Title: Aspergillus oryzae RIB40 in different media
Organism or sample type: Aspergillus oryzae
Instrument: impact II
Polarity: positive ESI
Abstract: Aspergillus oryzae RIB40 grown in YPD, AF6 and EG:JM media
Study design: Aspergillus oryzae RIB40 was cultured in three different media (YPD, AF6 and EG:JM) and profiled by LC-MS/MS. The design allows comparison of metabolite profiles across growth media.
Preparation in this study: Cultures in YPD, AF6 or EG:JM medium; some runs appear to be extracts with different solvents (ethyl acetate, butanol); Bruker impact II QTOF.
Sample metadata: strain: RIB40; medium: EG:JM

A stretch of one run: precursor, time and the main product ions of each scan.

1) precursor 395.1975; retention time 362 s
| m/z (Th) | I |
| ---: | ---: |
| 395.1975 | 999 |
| 309.1585 | 419 |
| 310.1622 | 105 |
| 183.1331 | 72 |
| 222.1431 | 70 |
| 200.1611 | 64 |
| 281.1262 | 55 |
| 194.1115 | 52 |
| 165.1231 | 27 |
| 149.0188 | 25 |
| 295.2737 | 21 |
| 311.1661 | 20 |
| 223.1462 | 17 |
| 265.0589 | 16 |
| 227.1716 | 16 |
| 307.1342 | 15 |
| 289.1653 | 14 |
| 274.9161 | 13 |
| 207.1079 | 13 |
| 271.1047 | 13 |
| 253.0937 | 12 |
| 350.2305 | 12 |

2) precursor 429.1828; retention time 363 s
| m/z (Th) | I |
| ---: | ---: |
| 429.1822 | 999 |
| 343.1429 | 424 |
| 344.1466 | 64 |
| 222.1420 | 56 |
| 234.1425 | 52 |
| 293.1272 | 47 |
| 262.0255 | 44 |
| 267.1299 | 42 |
| 338.1258 | 39 |
| 233.1727 | 36 |
| 225.0974 | 32 |
| 272.0907 | 31 |
| 166.0821 | 31 |
| 281.0935 | 29 |
| 287.1369 | 28 |
| 254.0910 | 28 |
| 209.1246 | 27 |
| 219.1088 | 26 |
| 283.1992 | 26 |
| 184.0146 | 26 |
| 413.2272 | 25 |
| 225.1180 | 24 |

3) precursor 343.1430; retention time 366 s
| m/z (Th) | I |
| ---: | ---: |
| 343.1441 | 999 |
| 207.0883 | 635 |
| 195.0878 | 277 |
| 254.0815 | 263 |
| 154.1180 | 260 |
| 147.1108 | 207 |
| 155.1017 | 198 |
| 238.1068 | 195 |
| 194.9355 | 169 |
| 204.9314 | 155 |
| 200.1600 | 147 |
| 172.1290 | 145 |
| 227.0972 | 136 |
| 176.9367 | 135 |
| 217.9535 | 133 |
| 284.2957 | 132 |
| 148.9307 | 131 |
| 252.0873 | 130 |
| 242.2450 | 124 |
| 224.0700 | 121 |
| 186.1077 | 119 |
| 209.1126 | 119 |

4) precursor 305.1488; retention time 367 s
| m/z (Th) | I |
| ---: | ---: |
| 158.0555 | 999 |
| 263.0797 | 842 |
| 157.0935 | 614 |
| 178.0457 | 447 |
| 157.0704 | 388 |
| 132.9353 | 385 |
| 219.0721 | 382 |
| 130.0594 | 377 |
| 148.9306 | 352 |
| 161.0416 | 348 |
| 175.0835 | 307 |
| 176.9277 | 307 |
| 132.0388 | 305 |
| 207.0847 | 268 |
| 221.1034 | 242 |
| 130.9196 | 220 |
| 202.0467 | 217 |
| 190.0803 | 216 |
| 206.0801 | 194 |
| 168.0059 | 178 |
| 204.9315 | 176 |
| 174.0532 | 172 |

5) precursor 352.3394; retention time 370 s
| m/z (Th) | I |
| ---: | ---: |
| 262.1884 | 999 |
| 350.1925 | 994 |
| 349.1894 | 970 |
| 211.1421 | 843 |
| 120.0753 | 775 |
| 186.1120 | 682 |
| 265.1664 | 658 |
| 127.0881 | 609 |
| 227.1962 | 595 |
| 237.1210 | 570 |
| 349.2868 | 531 |
| 170.0572 | 492 |
| 211.0824 | 487 |
| 219.0310 | 487 |
| 156.9881 | 483 |
| 163.1044 | 483 |
| 182.1141 | 478 |
| 193.1292 | 478 |
| 266.1521 | 478 |
| 214.0930 | 473 |
| 192.0495 | 468 |
| 164.8682 | 463 |

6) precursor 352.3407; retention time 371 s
| m/z (Th) | I |
| ---: | ---: |
| 210.0747 | 999 |
| 350.2312 | 667 |
| 224.0783 | 656 |
| 339.1532 | 656 |
| 143.8228 | 586 |
| 350.1902 | 567 |
| 349.1912 | 544 |
| 313.0615 | 536 |
| 211.1405 | 528 |
| 283.0927 | 501 |
| 221.1287 | 474 |
| 149.1261 | 440 |
| 139.1064 | 409 |
| 227.0993 | 405 |
| 143.0766 | 401 |
| 227.1976 | 393 |
| 250.1066 | 393 |
| 180.9887 | 390 |
| 189.9571 | 390 |
| 212.1579 | 390 |
| 135.1130 | 382 |
| 149.0663 | 378 |

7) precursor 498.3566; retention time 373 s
| m/z (Th) | I |
| ---: | ---: |
| 171.1448 | 999 |
| 154.1178 | 471 |
| 307.2378 | 337 |
| 157.1285 | 232 |
| 311.2337 | 183 |
| 309.2147 | 156 |
| 308.2370 | 120 |
| 327.2274 | 120 |
| 289.2242 | 112 |
| 140.1021 | 103 |
| 234.1422 | 90 |
| 325.2488 | 75 |
| 312.2305 | 71 |
| 155.1206 | 67 |
| 185.1610 | 67 |
| 302.0585 | 66 |
| 441.8006 | 60 |
| 158.1337 | 59 |
| 291.2064 | 55 |
| 323.2311 | 54 |
| 190.0807 | 53 |
| 211.1399 | 52 |

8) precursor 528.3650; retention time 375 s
| m/z (Th) | I |
| ---: | ---: |
| 171.1449 | 999 |
| 323.2319 | 564 |
| 154.1180 | 537 |
| 341.2424 | 352 |
| 305.2209 | 261 |
| 172.1478 | 180 |
| 170.1127 | 164 |
| 342.2460 | 154 |
| 172.1283 | 113 |
| 324.2191 | 93 |
| 311.1643 | 78 |
| 306.2077 | 76 |
| 234.1434 | 51 |
| 521.0960 | 48 |
| 327.2258 | 47 |
| 155.1214 | 46 |
| 334.1748 | 42 |
| 337.2447 | 39 |
| 362.1693 | 38 |
| 228.1099 | 37 |
| 242.0457 | 35 |
| 301.0053 | 34 |

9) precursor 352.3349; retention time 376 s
| m/z (Th) | I |
| ---: | ---: |
| 219.1714 | 999 |
| 349.1886 | 491 |
| 350.2293 | 340 |
| 227.1965 | 314 |
| 156.0997 | 265 |
| 251.1735 | 240 |
| 195.1329 | 226 |
| 290.0763 | 213 |
| 182.1499 | 198 |
| 251.1512 | 194 |
| 267.0583 | 194 |
| 120.0772 | 190 |
| 160.0727 | 190 |
| 225.0439 | 186 |
| 176.9595 | 184 |
| 217.9631 | 173 |
| 129.1041 | 169 |
| 134.9579 | 167 |
| 311.1724 | 165 |
| 149.1268 | 163 |
| 155.1004 | 163 |
| 154.1208 | 155 |

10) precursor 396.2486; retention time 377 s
| m/z (Th) | I |
| ---: | ---: |
| 270.2043 | 999 |
| 295.1417 | 566 |
| 237.1923 | 522 |
| 204.1335 | 494 |
| 295.2748 | 423 |
| 250.1405 | 304 |
| 222.1425 | 300 |
| 138.1229 | 279 |
| 299.2305 | 256 |
| 237.1564 | 241 |
| 209.1603 | 238 |
| 188.0663 | 192 |
| 309.1483 | 179 |
| 144.0612 | 171 |
| 263.1010 | 168 |
| 154.1175 | 167 |
| 271.2057 | 167 |
| 124.1065 | 160 |
| 262.0255 | 158 |
| 241.1554 | 155 |
| 319.1720 | 155 |
| 124.0716 | 151 |

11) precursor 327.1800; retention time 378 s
| m/z (Th) | I |
| ---: | ---: |
| 170.1133 | 999 |
| 327.1789 | 779 |
| 312.2153 | 656 |
| 285.2765 | 612 |
| 325.2906 | 584 |
| 277.2133 | 504 |
| 275.1979 | 479 |
| 294.2409 | 428 |
| 291.1950 | 419 |
| 292.2237 | 351 |
| 174.9883 | 311 |
| 234.1462 | 285 |
| 293.2099 | 284 |
| 290.2098 | 272 |
| 158.1122 | 247 |
| 142.1181 | 239 |
| 295.2241 | 222 |
| 183.0979 | 216 |
| 273.1853 | 203 |
| 152.1022 | 202 |
| 255.1685 | 188 |
| 259.1266 | 181 |

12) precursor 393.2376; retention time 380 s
| m/z (Th) | I |
| ---: | ---: |
| 390.2067 | 999 |
| 149.0185 | 506 |
| 270.2055 | 400 |
| 212.1601 | 398 |
| 222.1432 | 320 |
| 391.2095 | 282 |
| 172.1280 | 220 |
| 234.1446 | 182 |
| 311.1639 | 170 |
| 167.0294 | 169 |
| 271.1603 | 167 |
| 218.1343 | 147 |
| 155.1021 | 136 |
| 313.1675 | 132 |
| 211.1400 | 131 |
| 327.9510 | 130 |
| 350.0097 | 122 |
| 259.0632 | 105 |
| 337.2200 | 103 |
| 227.1967 | 102 |
| 349.1757 | 100 |
| 301.0495 | 100 |

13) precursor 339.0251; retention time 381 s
| m/z (Th) | I |
| ---: | ---: |
| 337.1936 | 999 |
| 302.0586 | 879 |
| 172.1292 | 836 |
| 325.2904 | 826 |
| 295.1721 | 527 |
| 265.0719 | 454 |
| 305.1747 | 445 |
| 217.9544 | 425 |
| 170.1125 | 381 |
| 301.0555 | 380 |
| 250.1070 | 356 |
| 337.0313 | 356 |
| 339.0242 | 352 |
| 279.2313 | 343 |
| 207.1079 | 341 |
| 234.1420 | 338 |
| 307.1907 | 336 |
| 209.9210 | 334 |
| 219.0741 | 330 |
| 286.0858 | 323 |
| 337.1234 | 307 |
| 240.2293 | 294 |

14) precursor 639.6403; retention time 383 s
| m/z (Th) | I |
| ---: | ---: |
| 639.6309 | 999 |
| 234.1425 | 150 |
| 311.3109 | 103 |
| 605.4261 | 77 |
| 329.3230 | 51 |
| 250.1166 | 44 |
| 330.3266 | 40 |
| 338.1899 | 31 |
| 553.2804 | 30 |
| 194.1129 | 29 |
| 386.1405 | 29 |
| 387.3111 | 29 |
| 636.2593 | 27 |
| 495.2429 | 27 |
| 601.2616 | 27 |
| 568.2689 | 26 |
| 637.2494 | 26 |
| 637.3085 | 26 |
| 464.0679 | 26 |
| 319.0271 | 25 |
| 348.0276 | 25 |
| 636.3604 | 24 |

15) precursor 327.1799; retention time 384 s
| m/z (Th) | I |
| ---: | ---: |
| 273.1830 | 999 |
| 291.1939 | 699 |
| 325.2922 | 647 |
| 285.2760 | 584 |
| 172.1283 | 551 |
| 272.2002 | 491 |
| 255.1711 | 478 |
| 327.1765 | 457 |
| 294.2408 | 444 |
| 325.2487 | 439 |
| 325.1659 | 410 |
| 293.2100 | 388 |
| 290.2082 | 372 |
| 277.2143 | 365 |
| 289.1780 | 317 |
| 170.1139 | 316 |
| 278.2173 | 303 |
| 263.2329 | 297 |
| 195.1344 | 294 |
| 275.1988 | 290 |
| 207.1091 | 287 |
| 212.1624 | 278 |

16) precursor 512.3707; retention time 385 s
| m/z (Th) | I |
| ---: | ---: |
| 171.1447 | 999 |
| 154.1176 | 728 |
| 325.2475 | 315 |
| 341.2422 | 175 |
| 323.2326 | 162 |
| 172.1483 | 103 |
| 305.2198 | 83 |
| 308.2221 | 72 |
| 192.9567 | 57 |
| 324.2329 | 57 |
| 215.9728 | 56 |
| 155.1210 | 54 |
| 387.1649 | 49 |
| 170.1133 | 46 |
| 306.2042 | 44 |
| 172.1307 | 40 |
| 326.2502 | 40 |
| 388.1676 | 36 |
| 174.9480 | 27 |
| 152.1025 | 27 |
| 153.1335 | 27 |
| 227.0569 | 27 |

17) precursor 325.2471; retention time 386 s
| m/z (Th) | I |
| ---: | ---: |
| 141.0061 | 999 |
| 215.1499 | 856 |
| 173.0323 | 601 |
| 279.0922 | 555 |
| 154.1181 | 469 |
| 125.0897 | 360 |
| 159.1123 | 354 |
| 270.2780 | 354 |
| 201.0426 | 343 |
| 165.0862 | 321 |
| 184.8603 | 321 |
| 198.9499 | 316 |
| 145.0952 | 313 |
| 207.1080 | 305 |
| 226.8714 | 302 |
| 153.0962 | 288 |
| 281.1274 | 283 |
| 135.0738 | 277 |
| 182.9801 | 274 |
| 148.0784 | 272 |
| 179.1021 | 272 |
| 119.0801 | 258 |

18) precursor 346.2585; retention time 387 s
| m/z (Th) | I |
| ---: | ---: |
| 217.9534 | 999 |
| 191.0771 | 617 |
| 297.1225 | 598 |
| 293.2093 | 294 |
| 275.1995 | 265 |
| 294.2402 | 225 |
| 343.2375 | 220 |
| 234.1460 | 218 |
| 277.2151 | 215 |
| 325.2910 | 206 |
| 204.9337 | 170 |
| 194.9364 | 155 |
| 298.1248 | 153 |
| 155.1023 | 139 |
| 172.1280 | 132 |
| 262.0296 | 106 |
| 291.1935 | 96 |
| 212.1601 | 95 |
| 192.0812 | 86 |
| 218.9557 | 83 |
| 235.1502 | 79 |
| 325.2574 | 78 |

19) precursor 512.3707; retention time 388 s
| m/z (Th) | I |
| ---: | ---: |
| 171.1446 | 999 |
| 154.1179 | 479 |
| 323.2313 | 198 |
| 325.2470 | 174 |
| 341.2425 | 125 |
| 172.1483 | 78 |
| 305.2218 | 65 |
| 324.2365 | 56 |
| 306.2053 | 54 |
| 155.1210 | 52 |
| 326.2524 | 42 |
| 387.1658 | 38 |
| 308.2201 | 37 |
| 324.2173 | 30 |
| 172.1285 | 29 |
| 170.1136 | 25 |
| 192.9571 | 23 |
| 215.9737 | 23 |
| 307.2354 | 21 |

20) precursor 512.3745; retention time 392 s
| m/z (Th) | I |
| ---: | ---: |
| 171.1447 | 999 |
| 154.1176 | 472 |
| 387.1651 | 272 |
| 323.2315 | 241 |
| 215.9734 | 158 |
| 305.2203 | 146 |
| 325.2452 | 134 |
| 172.1484 | 130 |
| 341.2443 | 119 |
| 388.1696 | 74 |
| 174.9468 | 72 |
| 172.1273 | 68 |
| 202.9524 | 67 |
| 324.2279 | 65 |
| 458.2451 | 63 |
| 155.1209 | 55 |
| 457.2436 | 53 |
| 308.2196 | 52 |
| 182.1516 | 52 |
| 225.0417 | 50 |
| 307.2396 | 48 |
| 326.2540 | 48 |

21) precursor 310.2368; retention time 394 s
| m/z (Th) | I |
| ---: | ---: |
| 293.2097 | 999 |
| 277.2141 | 994 |
| 275.1971 | 724 |
| 155.1026 | 652 |
| 172.1290 | 476 |
| 308.2205 | 415 |
| 295.2250 | 385 |
| 183.9232 | 368 |
| 170.1133 | 341 |
| 294.2403 | 337 |
| 200.1613 | 291 |
| 166.8961 | 288 |
| 292.2234 | 262 |
| 291.1939 | 261 |
| 212.1976 | 248 |
| 265.1519 | 229 |
| 279.2296 | 221 |
| 290.8853 | 221 |
| 294.2126 | 216 |
| 208.0927 | 207 |
| 254.8666 | 196 |
| 295.0695 | 196 |

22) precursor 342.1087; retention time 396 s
| m/z (Th) | I |
| ---: | ---: |
| 217.9533 | 999 |
| 325.2907 | 293 |
| 342.1069 | 288 |
| 155.1020 | 187 |
| 194.9366 | 151 |
| 172.1284 | 147 |
| 218.9548 | 133 |
| 204.9317 | 127 |
| 282.2764 | 123 |
| 235.9651 | 120 |
| 279.2301 | 110 |
| 291.1943 | 107 |
| 289.1766 | 102 |
| 262.0291 | 88 |
| 280.2618 | 86 |
| 340.2439 | 82 |
| 219.9505 | 75 |
| 307.1892 | 72 |
| 263.2002 | 68 |
| 261.2189 | 67 |
| 170.1136 | 67 |
| 305.1724 | 63 |

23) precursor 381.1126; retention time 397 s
| m/z (Th) | I |
| ---: | ---: |
| 195.1182 | 999 |
| 194.1104 | 931 |
| 317.0923 | 669 |
| 347.0555 | 610 |
| 210.1056 | 546 |
| 227.0568 | 537 |
| 381.1139 | 507 |
| 232.0029 | 489 |
| 308.1989 | 485 |
| 214.1774 | 467 |
| 172.1288 | 421 |
| 363.0999 | 416 |
| 215.1237 | 382 |
| 363.3103 | 378 |
| 300.1373 | 371 |
| 190.1542 | 369 |
| 325.1814 | 335 |
| 225.0974 | 319 |
| 367.2645 | 312 |
| 313.2007 | 294 |
| 319.0511 | 282 |
| 361.2188 | 269 |

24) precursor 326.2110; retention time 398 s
| m/z (Th) | I |
| ---: | ---: |
| 326.2108 | 999 |
| 178.1550 | 621 |
| 179.1575 | 86 |
| 154.1180 | 73 |
| 131.0435 | 66 |
| 279.0934 | 56 |
| 206.1144 | 48 |
| 205.0149 | 46 |
| 163.1067 | 43 |
| 242.7981 | 41 |
| 235.1520 | 40 |
| 175.1085 | 35 |
| 226.8719 | 34 |
| 296.1669 | 32 |
| 297.1670 | 28 |
| 277.2147 | 27 |
| 168.8936 | 27 |
| 191.1633 | 27 |
| 172.1307 | 26 |
| 244.7946 | 26 |
| 191.1082 | 25 |
| 210.0808 | 24 |

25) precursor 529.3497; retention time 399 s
| m/z (Th) | I |
| ---: | ---: |
| 171.1444 | 999 |
| 154.1182 | 564 |
| 172.1279 | 437 |
| 337.1839 | 373 |
| 170.1147 | 346 |
| 347.0591 | 310 |
| 182.1475 | 300 |
| 329.1785 | 266 |
| 168.1337 | 258 |
| 320.2204 | 258 |
| 365.1428 | 258 |
| 389.1537 | 254 |
| 173.1288 | 252 |
| 331.0869 | 250 |
| 249.1583 | 234 |
| 227.1732 | 230 |
| 185.1607 | 228 |
| 242.0457 | 226 |
| 320.0716 | 224 |
| 238.9583 | 216 |
| 186.1445 | 213 |
| 306.2018 | 210 |

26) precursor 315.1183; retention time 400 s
| m/z (Th) | I |
| ---: | ---: |
| 295.2254 | 999 |
| 277.2153 | 636 |
| 315.1178 | 512 |
| 172.1284 | 405 |
| 279.2308 | 340 |
| 294.2415 | 247 |
| 312.3238 | 205 |
| 259.2028 | 201 |
| 263.1615 | 190 |
| 155.1010 | 179 |
| 233.1883 | 153 |
| 225.0417 | 136 |
| 294.2095 | 132 |
| 191.9843 | 132 |
| 251.1963 | 131 |
| 256.2615 | 129 |
| 281.2451 | 129 |
| 245.2239 | 120 |
| 278.2166 | 110 |
| 296.2259 | 103 |
| 184.1291 | 102 |
| 141.9541 | 96 |

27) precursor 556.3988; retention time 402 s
| m/z (Th) | I |
| ---: | ---: |
| 199.1767 | 999 |
| 182.1494 | 474 |
| 351.2650 | 439 |
| 369.2742 | 393 |
| 200.1787 | 242 |
| 333.2519 | 237 |
| 352.2534 | 138 |
| 183.1346 | 125 |
| 387.1663 | 122 |
| 262.0261 | 111 |
| 154.1187 | 99 |
| 200.1611 | 94 |
| 334.2336 | 94 |
| 388.1680 | 90 |
| 171.1442 | 87 |
| 334.2545 | 87 |
| 325.2472 | 85 |
| 370.2768 | 77 |
| 194.1103 | 74 |
| 339.1964 | 69 |
| 183.1525 | 63 |
| 336.9703 | 60 |

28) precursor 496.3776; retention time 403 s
| m/z (Th) | I |
| ---: | ---: |
| 171.1447 | 999 |
| 154.1180 | 568 |
| 325.2473 | 301 |
| 172.1476 | 91 |
| 308.2212 | 80 |
| 326.2508 | 70 |
| 262.0293 | 45 |
| 172.1283 | 42 |
| 307.2376 | 41 |
| 155.1203 | 33 |
| 304.2009 | 28 |
| 259.0493 | 26 |
| 244.0604 | 26 |
| 290.2257 | 26 |
| 150.1237 | 25 |
| 140.1045 | 25 |
| 422.2105 | 24 |
| 333.1457 | 23 |
| 280.0356 | 23 |
| 312.1096 | 22 |
| 225.0406 | 22 |
| 335.1939 | 22 |

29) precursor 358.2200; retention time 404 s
| m/z (Th) | I |
| ---: | ---: |
| 339.2348 | 999 |
| 277.2138 | 794 |
| 294.2423 | 720 |
| 170.1131 | 600 |
| 172.1294 | 415 |
| 262.0267 | 393 |
| 313.3106 | 385 |
| 214.1766 | 372 |
| 121.0968 | 343 |
| 279.2282 | 338 |
| 292.2242 | 332 |
| 340.2114 | 318 |
| 194.1114 | 316 |
| 184.1287 | 314 |
| 296.2546 | 293 |
| 295.2394 | 286 |
| 276.2302 | 277 |
| 276.8038 | 277 |
| 325.2916 | 275 |
| 155.1019 | 271 |
| 337.2941 | 270 |
| 354.3412 | 262 |

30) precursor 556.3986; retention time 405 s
| m/z (Th) | I |
| ---: | ---: |
| 171.1451 | 999 |
| 154.1181 | 424 |
| 351.2650 | 317 |
| 341.2437 | 313 |
| 369.2739 | 277 |
| 323.2306 | 268 |
| 172.1298 | 161 |
| 172.1470 | 157 |
| 352.2683 | 153 |
| 305.2205 | 145 |
| 325.2520 | 139 |
| 333.2529 | 130 |
| 170.1133 | 109 |
| 387.1667 | 102 |
| 227.0573 | 93 |
| 334.2336 | 91 |
| 198.1477 | 87 |
| 199.1768 | 76 |
| 182.1501 | 75 |
| 194.1125 | 72 |
| 155.1218 | 70 |
| 225.0439 | 69 |

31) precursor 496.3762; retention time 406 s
| m/z (Th) | I |
| ---: | ---: |
| 171.1452 | 999 |
| 154.1179 | 389 |
| 325.2480 | 283 |
| 172.1486 | 100 |
| 308.2207 | 83 |
| 155.1207 | 78 |
| 326.2508 | 75 |
| 309.1616 | 60 |
| 307.2377 | 42 |
| 324.1336 | 36 |
| 182.1506 | 32 |
| 310.1594 | 32 |
| 199.1759 | 29 |
| 277.2129 | 29 |
| 306.2025 | 29 |
| 441.8035 | 27 |
| 194.1118 | 26 |
| 276.8969 | 23 |
| 322.9042 | 23 |
| 155.1031 | 22 |
| 309.1404 | 22 |
| 170.1123 | 22 |

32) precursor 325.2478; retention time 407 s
| m/z (Th) | I |
| ---: | ---: |
| 154.1170 | 999 |
| 204.0065 | 686 |
| 160.0788 | 631 |
| 279.0948 | 604 |
| 292.2258 | 568 |
| 242.7957 | 554 |
| 142.1190 | 500 |
| 194.9656 | 490 |
| 261.1859 | 463 |
| 152.1032 | 459 |
| 193.1178 | 459 |
| 207.8268 | 445 |
| 157.0956 | 431 |
| 190.8343 | 418 |
| 123.1131 | 413 |
| 155.1009 | 413 |
| 149.0923 | 404 |
| 209.1125 | 400 |
| 280.0931 | 400 |
| 135.0781 | 395 |
| 173.9633 | 386 |
| 217.0231 | 386 |

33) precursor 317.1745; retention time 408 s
| m/z (Th) | I |
| ---: | ---: |
| 247.0844 | 999 |
| 120.0768 | 608 |
| 173.0920 | 573 |
| 188.0310 | 538 |
| 155.1032 | 454 |
| 159.0767 | 339 |
| 256.2614 | 294 |
| 199.1287 | 253 |
| 207.9679 | 253 |
| 212.1963 | 244 |
| 151.1075 | 238 |
| 168.0745 | 234 |
| 224.0327 | 233 |
| 237.0222 | 210 |
| 246.8560 | 210 |
| 219.0984 | 190 |
| 178.9147 | 173 |
| 206.0426 | 173 |
| 179.0663 | 169 |
| 232.7679 | 162 |
| 183.0088 | 160 |
| 219.1688 | 160 |

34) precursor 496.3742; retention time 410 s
| m/z (Th) | I |
| ---: | ---: |
| 171.1445 | 999 |
| 154.1180 | 397 |
| 325.2473 | 155 |
| 172.1465 | 92 |
| 307.2385 | 75 |
| 244.0610 | 71 |
| 170.1146 | 68 |
| 172.1295 | 64 |
| 194.1107 | 54 |
| 308.2236 | 47 |
| 309.1600 | 47 |
| 441.8016 | 47 |
| 187.1105 | 44 |
| 326.2525 | 44 |
| 155.1213 | 42 |
| 310.1560 | 42 |
| 307.0255 | 42 |
| 249.0882 | 40 |
| 189.0703 | 39 |
| 377.0863 | 39 |
| 182.9288 | 38 |
| 161.1262 | 37 |

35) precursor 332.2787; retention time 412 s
| m/z (Th) | I |
| ---: | ---: |
| 133.0950 | 999 |
| 142.1169 | 988 |
| 168.0770 | 972 |
| 166.8953 | 891 |
| 288.1377 | 848 |
| 258.1253 | 826 |
| 137.0900 | 810 |
| 182.0897 | 804 |
| 260.1414 | 697 |
| 270.1228 | 642 |
| 192.9749 | 616 |
| 166.8672 | 610 |
| 133.0600 | 605 |
| 183.1351 | 594 |
| 277.2143 | 551 |
| 169.0123 | 540 |
| 167.0684 | 535 |
| 174.1221 | 519 |
| 214.0807 | 513 |
| 295.2701 | 513 |
| 109.0973 | 497 |
| 173.0916 | 481 |

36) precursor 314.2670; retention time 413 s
| m/z (Th) | I |
| ---: | ---: |
| 159.0743 | 999 |
| 151.1072 | 958 |
| 311.2703 | 886 |
| 152.1035 | 840 |
| 215.1356 | 794 |
| 155.1024 | 758 |
| 224.0327 | 661 |
| 185.1263 | 620 |
| 198.1344 | 584 |
| 205.1157 | 584 |
| 143.0451 | 579 |
| 203.0798 | 569 |
| 145.0969 | 548 |
| 155.0798 | 548 |
| 219.1720 | 543 |
| 256.2635 | 538 |
| 152.0784 | 522 |
| 154.1163 | 522 |
| 188.8756 | 518 |
| 159.1091 | 507 |
| 147.0387 | 502 |
| 238.1193 | 487 |

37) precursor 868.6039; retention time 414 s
| m/z (Th) | I |
| ---: | ---: |
| 341.2419 | 999 |
| 494.3620 | 475 |
| 495.3626 | 294 |
| 342.2466 | 203 |
| 324.2325 | 189 |
| 355.2580 | 189 |
| 222.1439 | 175 |
| 307.2339 | 150 |
| 340.2598 | 148 |
| 255.0498 | 146 |
| 279.1796 | 146 |
| 401.1349 | 140 |
| 179.1018 | 138 |
| 220.0574 | 138 |
| 275.2128 | 134 |
| 357.8378 | 134 |
| 247.1348 | 132 |
| 314.0234 | 132 |
| 335.2666 | 130 |
| 476.0083 | 130 |
| 328.2308 | 128 |
| 501.8609 | 128 |

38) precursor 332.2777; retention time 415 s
| m/z (Th) | I |
| ---: | ---: |
| 155.1019 | 999 |
| 145.0950 | 573 |
| 123.1128 | 571 |
| 121.0960 | 562 |
| 131.0802 | 543 |
| 135.1122 | 538 |
| 261.2187 | 491 |
| 151.1064 | 490 |
| 183.1334 | 431 |
| 167.1383 | 424 |
| 172.1284 | 384 |
| 243.2064 | 336 |
| 186.1452 | 333 |
| 169.1177 | 332 |
| 139.1056 | 325 |
| 147.1119 | 272 |
| 177.1596 | 262 |
| 166.8962 | 247 |
| 164.8680 | 244 |
| 251.2338 | 243 |
| 149.0916 | 237 |
| 154.1169 | 230 |

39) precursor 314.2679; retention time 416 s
| m/z (Th) | I |
| ---: | ---: |
| 119.0797 | 999 |
| 256.2611 | 617 |
| 219.1702 | 541 |
| 172.1289 | 516 |
| 312.3194 | 495 |
| 159.1138 | 487 |
| 169.1191 | 458 |
| 226.0505 | 458 |
| 153.1221 | 453 |
| 157.0975 | 449 |
| 185.8891 | 432 |
| 173.0669 | 420 |
| 125.0891 | 399 |
| 183.9987 | 386 |
| 263.2301 | 386 |
| 160.0712 | 382 |
| 166.0025 | 382 |
| 193.1325 | 382 |
| 137.1261 | 378 |
| 225.0420 | 374 |
| 150.1280 | 369 |
| 154.0593 | 369 |

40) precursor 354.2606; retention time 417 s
| m/z (Th) | I |
| ---: | ---: |
| 329.3225 | 999 |
| 311.3117 | 947 |
| 352.3388 | 474 |
| 354.2608 | 381 |
| 330.3256 | 293 |
| 312.3142 | 242 |
| 352.2454 | 151 |
| 219.1712 | 118 |
| 309.2964 | 91 |
| 339.2339 | 68 |
| 220.1735 | 65 |
| 259.2429 | 58 |
| 313.3131 | 58 |
| 199.1825 | 56 |
| 241.2317 | 56 |
| 171.1513 | 52 |
| 305.1466 | 50 |
| 213.2000 | 48 |
| 331.3245 | 46 |
| 185.1678 | 46 |
| 310.3002 | 43 |
| 273.2589 | 41 |

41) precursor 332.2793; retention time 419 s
| m/z (Th) | I |
| ---: | ---: |
| 219.0995 | 999 |
| 159.0755 | 766 |
| 166.8958 | 432 |
| 186.1456 | 414 |
| 245.1042 | 385 |
| 256.1110 | 323 |
| 137.0901 | 303 |
| 271.1237 | 303 |
| 155.1012 | 287 |
| 175.1062 | 281 |
| 160.0787 | 276 |
| 243.2073 | 263 |
| 254.8661 | 263 |
| 225.1574 | 258 |
| 169.1167 | 247 |
| 151.1063 | 240 |
| 250.8779 | 225 |
| 147.1112 | 222 |
| 220.1043 | 222 |
| 121.0974 | 220 |
| 184.0694 | 214 |
| 135.0744 | 209 |

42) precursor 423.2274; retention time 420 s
| m/z (Th) | I |
| ---: | ---: |
| 423.2269 | 999 |
| 309.1591 | 200 |
| 194.1118 | 99 |
| 242.0449 | 86 |
| 279.1036 | 79 |
| 302.0463 | 78 |
| 155.9818 | 77 |
| 211.1405 | 77 |
| 154.1172 | 73 |
| 183.0298 | 73 |
| 357.2098 | 67 |
| 266.1655 | 65 |
| 169.9979 | 60 |
| 159.0410 | 58 |
| 331.2137 | 54 |
| 255.8365 | 53 |
| 171.0970 | 52 |
| 190.8690 | 52 |
| 219.1350 | 51 |
| 224.0326 | 50 |
| 227.0207 | 50 |
| 195.1443 | 49 |

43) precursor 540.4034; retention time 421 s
| m/z (Th) | I |
| ---: | ---: |
| 171.1451 | 999 |
| 199.1768 | 699 |
| 182.1498 | 538 |
| 351.2644 | 304 |
| 154.1176 | 285 |
| 333.2556 | 196 |
| 325.2470 | 192 |
| 353.2791 | 179 |
| 369.2721 | 148 |
| 183.1531 | 140 |
| 336.2507 | 135 |
| 170.1124 | 123 |
| 172.1478 | 121 |
| 352.2650 | 113 |
| 194.1126 | 110 |
| 421.2755 | 95 |
| 352.2495 | 91 |
| 354.2840 | 90 |
| 152.1032 | 81 |
| 225.0395 | 78 |
| 323.2307 | 77 |
| 196.1649 | 73 |

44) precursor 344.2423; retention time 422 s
| m/z (Th) | I |
| ---: | ---: |
| 240.2297 | 999 |
| 176.9258 | 924 |
| 163.1067 | 700 |
| 123.1114 | 689 |
| 194.9366 | 586 |
| 137.0912 | 553 |
| 155.1017 | 514 |
| 210.1816 | 494 |
| 121.0949 | 452 |
| 241.2319 | 416 |
| 165.0865 | 388 |
| 204.9317 | 360 |
| 149.1291 | 354 |
| 273.1815 | 354 |
| 151.0701 | 324 |
| 135.1122 | 315 |
| 172.1279 | 312 |
| 262.1787 | 301 |
| 233.1513 | 287 |
| 219.1672 | 279 |
| 142.1167 | 276 |
| 291.1912 | 273 |

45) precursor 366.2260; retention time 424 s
| m/z (Th) | I |
| ---: | ---: |
| 194.1111 | 999 |
| 221.9576 | 742 |
| 149.0186 | 607 |
| 238.2125 | 554 |
| 280.1480 | 526 |
| 121.0223 | 483 |
| 238.9164 | 475 |
| 223.0929 | 464 |
| 236.1214 | 435 |
| 149.9715 | 410 |
| 121.0970 | 386 |
| 176.1428 | 367 |
| 308.2980 | 356 |
| 135.0755 | 319 |
| 273.8880 | 319 |
| 207.1094 | 305 |
| 204.9530 | 302 |
| 225.9989 | 294 |
| 221.1292 | 281 |
| 168.0201 | 262 |
| 147.0731 | 251 |
| 266.9546 | 251 |

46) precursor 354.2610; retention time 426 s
| m/z (Th) | I |
| ---: | ---: |
| 354.2613 | 999 |
| 238.9158 | 815 |
| 256.9269 | 648 |
| 321.2234 | 579 |
| 240.9154 | 553 |
| 176.9580 | 505 |
| 149.0186 | 503 |
| 258.9256 | 462 |
| 211.9261 | 336 |
| 277.2138 | 301 |
| 194.9275 | 288 |
| 194.1104 | 273 |
| 292.1864 | 254 |
| 280.1292 | 247 |
| 187.0746 | 245 |
| 198.1461 | 240 |
| 239.9168 | 240 |
| 241.9160 | 234 |
| 161.1267 | 230 |
| 285.0699 | 228 |
| 173.0611 | 223 |
| 221.0469 | 221 |

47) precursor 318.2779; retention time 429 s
| m/z (Th) | I |
| ---: | ---: |
| 219.1710 | 999 |
| 203.1394 | 145 |
| 220.1746 | 140 |
| 204.1422 | 33 |

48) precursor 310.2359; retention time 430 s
| m/z (Th) | I |
| ---: | ---: |
| 159.1116 | 999 |
| 121.0968 | 852 |
| 293.2116 | 777 |
| 179.1387 | 579 |
| 200.8512 | 558 |
| 172.1281 | 525 |
| 133.0947 | 520 |
| 168.8641 | 520 |
| 246.2187 | 504 |
| 151.1061 | 458 |
| 141.1211 | 453 |
| 149.0911 | 445 |
| 154.9974 | 445 |
| 165.0189 | 437 |
| 177.1246 | 432 |
| 205.0153 | 432 |
| 164.8674 | 424 |
| 166.8994 | 416 |
| 137.0888 | 411 |
| 149.1271 | 403 |
| 193.0926 | 395 |
| 163.1432 | 386 |

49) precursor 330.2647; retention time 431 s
| m/z (Th) | I |
| ---: | ---: |
| 155.1021 | 999 |
| 251.2344 | 527 |
| 149.1273 | 516 |
| 177.1590 | 508 |
| 123.1115 | 502 |
| 149.0924 | 461 |
| 135.0765 | 416 |
| 161.1277 | 416 |
| 261.2178 | 391 |
| 293.2087 | 377 |
| 170.1145 | 369 |
| 202.8708 | 352 |
| 189.8613 | 333 |
| 145.0972 | 328 |
| 254.8667 | 325 |
| 164.8688 | 322 |
| 247.2043 | 322 |
| 124.1066 | 319 |
| 163.1059 | 305 |
| 193.1579 | 300 |
| 267.8403 | 297 |
| 237.8326 | 283 |

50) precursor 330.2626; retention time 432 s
| m/z (Th) | I |
| ---: | ---: |
| 179.1388 | 999 |
| 151.1069 | 735 |
| 172.1291 | 637 |
| 158.1489 | 587 |
| 167.1014 | 542 |
| 153.1226 | 526 |
| 155.1007 | 489 |
| 166.8961 | 462 |
| 143.0799 | 455 |
| 170.1131 | 436 |
| 125.0914 | 386 |
| 145.0965 | 375 |
| 156.1058 | 367 |
| 167.1380 | 362 |
| 163.1441 | 354 |
| 141.0867 | 349 |
| 233.1867 | 338 |
| 154.1173 | 336 |
| 153.0857 | 330 |
| 175.1078 | 330 |
| 159.1115 | 328 |
| 173.1306 | 328 |

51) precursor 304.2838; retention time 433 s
| m/z (Th) | I |
| ---: | ---: |
| 204.9337 | 999 |
| 164.8676 | 884 |
| 194.9375 | 802 |
| 200.8644 | 691 |
| 176.9266 | 673 |
| 261.0768 | 591 |
| 262.1197 | 544 |
| 172.8566 | 498 |
| 148.9304 | 469 |
| 158.9288 | 455 |
| 256.2613 | 408 |
| 130.9187 | 387 |
| 190.8655 | 376 |
| 245.1865 | 372 |
| 132.9339 | 369 |
| 268.0621 | 362 |
| 192.9401 | 358 |
| 149.9675 | 351 |
| 196.9330 | 351 |
| 210.0750 | 344 |
| 279.0881 | 340 |
| 158.0559 | 315 |

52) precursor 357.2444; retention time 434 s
| m/z (Th) | I |
| ---: | ---: |
| 354.2610 | 999 |
| 339.2339 | 316 |
| 276.0429 | 299 |
| 355.2658 | 182 |
| 312.3140 | 181 |
| 292.2253 | 158 |
| 330.3246 | 137 |
| 293.2091 | 136 |
| 275.1971 | 109 |
| 321.2221 | 101 |
| 277.0479 | 98 |
| 357.2445 | 81 |
| 294.0530 | 79 |
| 340.2390 | 79 |
| 279.0528 | 75 |
| 355.2115 | 75 |
| 294.2408 | 74 |
| 170.1119 | 74 |
| 279.2298 | 66 |
| 296.2567 | 63 |
| 261.2194 | 63 |
| 318.0800 | 62 |

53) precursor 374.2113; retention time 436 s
| m/z (Th) | I |
| ---: | ---: |
| 374.2114 | 999 |
| 226.1558 | 511 |
| 276.0436 | 101 |
| 227.1606 | 96 |
| 268.2625 | 82 |
| 175.1077 | 79 |
| 216.0206 | 78 |
| 149.0892 | 78 |
| 296.9734 | 72 |
| 135.1124 | 67 |
| 228.1613 | 62 |
| 262.0204 | 61 |
| 255.2293 | 60 |
| 204.1354 | 56 |
| 261.0164 | 52 |
| 266.1682 | 52 |
| 278.9607 | 52 |
| 119.0814 | 51 |
| 161.0914 | 51 |
| 193.1174 | 51 |
| 244.9178 | 51 |
| 212.0486 | 50 |

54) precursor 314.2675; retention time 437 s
| m/z (Th) | I |
| ---: | ---: |
| 219.1709 | 999 |
| 170.0914 | 133 |
| 203.1403 | 131 |
| 256.1306 | 82 |
| 169.0139 | 77 |
| 155.1034 | 77 |
| 172.1275 | 76 |
| 256.2604 | 74 |
| 154.9990 | 72 |
| 220.1758 | 63 |
| 267.1484 | 62 |
| 161.1290 | 59 |
| 257.1324 | 58 |
| 146.0557 | 57 |
| 238.1196 | 55 |
| 198.1248 | 52 |
| 226.0486 | 52 |
| 149.1282 | 51 |
| 138.1221 | 49 |
| 163.1429 | 47 |
| 159.0885 | 45 |
| 179.1384 | 45 |

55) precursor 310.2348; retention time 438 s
| m/z (Th) | I |
| ---: | ---: |
| 283.2006 | 999 |
| 277.2152 | 650 |
| 293.2096 | 591 |
| 275.1987 | 421 |
| 279.2306 | 281 |
| 284.2035 | 269 |
| 308.2198 | 202 |
| 310.2351 | 201 |
| 295.2260 | 197 |
| 292.2247 | 181 |
| 291.1952 | 158 |
| 276.2014 | 158 |
| 273.1828 | 152 |
| 151.1173 | 149 |
| 261.2190 | 139 |
| 294.2412 | 137 |
| 170.1139 | 129 |
| 247.2039 | 121 |
| 272.8767 | 120 |
| 250.8961 | 113 |
| 294.2140 | 109 |
| 278.2459 | 108 |

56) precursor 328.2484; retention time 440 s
| m/z (Th) | I |
| ---: | ---: |
| 277.2140 | 999 |
| 294.2417 | 584 |
| 279.2296 | 485 |
| 293.2100 | 292 |
| 296.2574 | 264 |
| 263.2349 | 259 |
| 170.1129 | 247 |
| 172.1292 | 246 |
| 295.2245 | 245 |
| 275.1987 | 235 |
| 291.1931 | 235 |
| 313.2355 | 209 |
| 278.2180 | 209 |
| 292.2241 | 194 |
| 259.2039 | 192 |
| 185.1124 | 182 |
| 251.2335 | 176 |
| 202.1402 | 174 |
| 155.1025 | 168 |
| 158.1127 | 159 |
| 325.2897 | 159 |
| 261.2197 | 149 |

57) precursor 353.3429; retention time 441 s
| m/z (Th) | I |
| ---: | ---: |
| 224.1228 | 999 |
| 127.0879 | 959 |
| 155.1020 | 640 |
| 275.2006 | 620 |
| 227.1957 | 596 |
| 169.0137 | 561 |
| 194.1106 | 541 |
| 172.1284 | 532 |
| 223.1084 | 517 |
| 133.0954 | 507 |
| 244.0601 | 502 |
| 289.1782 | 497 |
| 137.0561 | 492 |
| 278.2448 | 487 |
| 171.0983 | 477 |
| 227.1409 | 472 |
| 175.1424 | 458 |
| 175.1082 | 453 |
| 159.0745 | 448 |
| 168.0956 | 443 |
| 276.2012 | 443 |
| 225.0484 | 423 |

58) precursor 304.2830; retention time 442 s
| m/z (Th) | I |
| ---: | ---: |
| 204.9333 | 999 |
| 194.9361 | 642 |
| 132.9344 | 636 |
| 166.9418 | 462 |
| 172.8599 | 462 |
| 147.0737 | 445 |
| 190.8663 | 428 |
| 128.8663 | 418 |
| 175.0112 | 411 |
| 213.0530 | 408 |
| 242.2462 | 364 |
| 260.1629 | 360 |
| 168.8626 | 343 |
| 116.0635 | 336 |
| 263.1999 | 330 |
| 199.0486 | 323 |
| 304.2841 | 323 |
| 195.9366 | 320 |
| 131.9250 | 316 |
| 168.0067 | 313 |
| 177.9303 | 313 |
| 211.0609 | 313 |

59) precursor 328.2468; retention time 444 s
| m/z (Th) | I |
| ---: | ---: |
| 172.1288 | 999 |
| 277.2141 | 506 |
| 293.2096 | 451 |
| 155.1019 | 393 |
| 275.1985 | 333 |
| 294.2410 | 296 |
| 291.1938 | 287 |
| 279.2296 | 283 |
| 245.2237 | 209 |
| 263.2352 | 193 |
| 169.1177 | 188 |
| 292.2256 | 178 |
| 259.2034 | 170 |
| 249.2177 | 157 |
| 186.1445 | 154 |
| 158.1137 | 149 |
| 280.2604 | 148 |
| 261.2198 | 145 |
| 173.1325 | 134 |
| 184.1291 | 132 |
| 247.2030 | 130 |
| 282.2779 | 128 |

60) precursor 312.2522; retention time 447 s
| m/z (Th) | I |
| ---: | ---: |
| 275.2006 | 999 |
| 133.0952 | 858 |
| 210.8753 | 858 |
| 137.0910 | 839 |
| 165.1229 | 839 |
| 157.0982 | 787 |
| 164.8675 | 768 |
| 237.8760 | 744 |
| 256.2618 | 735 |
| 163.1067 | 726 |
| 147.1120 | 721 |
| 155.1020 | 655 |
| 189.1235 | 636 |
| 121.0963 | 603 |
| 277.2122 | 537 |
| 169.8645 | 533 |
| 169.0161 | 528 |
| 162.8278 | 523 |
| 255.2284 | 519 |
| 149.1274 | 514 |
| 159.1119 | 504 |
| 154.9973 | 490 |
